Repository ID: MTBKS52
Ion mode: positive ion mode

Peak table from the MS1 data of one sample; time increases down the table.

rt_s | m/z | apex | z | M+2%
1140 | 130.967 | 3.5e1 | - | -
1140 | 136.949 | 5.1e0 | - | -
1140 | 139.025 | 5.1e0 | - | -
1141 | 142.962 | 2.0e1 | - | -
1141 | 163.943 | 1.7e1 | - | -
1141 | 184.989 | 6.2e0 | - | -
1141 | 102.011 | 3.0e0 | - | -
1141 | 101.972 | 3.0e0 | - | -
1142 | 261.867 | 6.1e0 | - | -
1142 | 112.953 | 6.1e0 | - | -
1142 | 262.856 | 1.1e1 | - | -
1142 | 111.969 | 1.0e1 | - | -
1143 | 128.954 | 4.3e1 | - | -
1143 | 100.932 | 1.2e1 | - | -
1143 | 146.939 | 2.2e1 | - | -
1143 | 139.962 | 1.5e1 | - | -
1144 | 117.936 | 3.3e1 | - | -
1144 | 159.969 | 1.9e1 | - | -
1145 | 182.969 | 1.0e1 | - | -
1145 | 102.091 | 4.1e0 | - | -
1145 | 195.909 | 8.8e0 | - | -
1145 | 102.950 | 3.0e0 | - | -
1146 | 186.958 | 3.3e1 | - | -
1146 | 275.897 | 6.1e0 | - | -
1146 | 451.792 | 3.0e0 | - | -
1147 | 141.005 | 6.1e0 | - | -
1148 | 145.932 | 4.2e1 | - | -
1148 | 135.947 | 3.4e1 | - | -
1149 | 128.950 | 3.8e1 | - | -
1149 | 117.940 | 2.8e1 | - | -
1149 | 258.886 | 2.1e1 | - | -
1149 | 128.032 | 5.1e0 | - | -
1150 | 241.876 | 8.1e0 | - | -
1150 | 256.860 | 3.0e0 | - | -
1150 | 107.949 | 1.4e1 | - | -
1152 | 246.861 | 1.0e1 | - | -
1152 | 280.890 | 3.0e0 | - | -
1153 | 117.935 | 3.6e1 | - | -
1153 | 195.912 | 7.1e0 | - | -
1153 | 115.979 | 3.0e0 | - | -
1154 | 246.866 | 7.1e0 | - | -
1154 | 142.958 | 1.7e1 | - | -
1154 | 154.964 | 7.1e0 | - | -
1154 | 102.014 | 3.0e0 | - | -
1155 | 112.956 | 6.1e0 | - | -
1155 | 281.051 | 7.1e0 | - | -
1156 | 186.958 | 3.4e1 | - | -
1156 | 139.966 | 2.3e1 | - | -
1157 | 114.972 | 1.2e1 | - | -
1157 | 116.951 | 5.0e0 | - | -
1157 | 138.966 | 3.0e0 | - | -
1157 | 100.932 | 8.1e0 | - | -
1157 | 114.078 | 5.1e0 | - | -
1158 | 187.945 | 5.1e0 | - | -
1158 | 171.146 | 5.1e0 | - | -
1159 | 276.894 | 5.1e0 | - | -
1159 | 115.965 | 8.1e0 | - | -
1160 | 154.966 | 7.1e0 | - | -
1161 | 223.077 | 5.1e0 | - | -
1161 | 262.862 | 1.1e1 | - | -
1162 | 117.939 | 3.3e1 | - | -
1162 | 106.996 | 5.1e0 | - | -
1163 | 128.950 | 3.8e1 | - | -
1163 | 253.847 | 3.0e0 | - | -
1163 | 142.964 | 2.1e1 | - | -
1164 | 263.868 | 1.1e1 | - | -
1164 | 114.964 | 1.1e1 | - | -
1164 | 408.800 | 9.3e0 | - | -
1166 | 159.970 | 1.2e1 | - | -
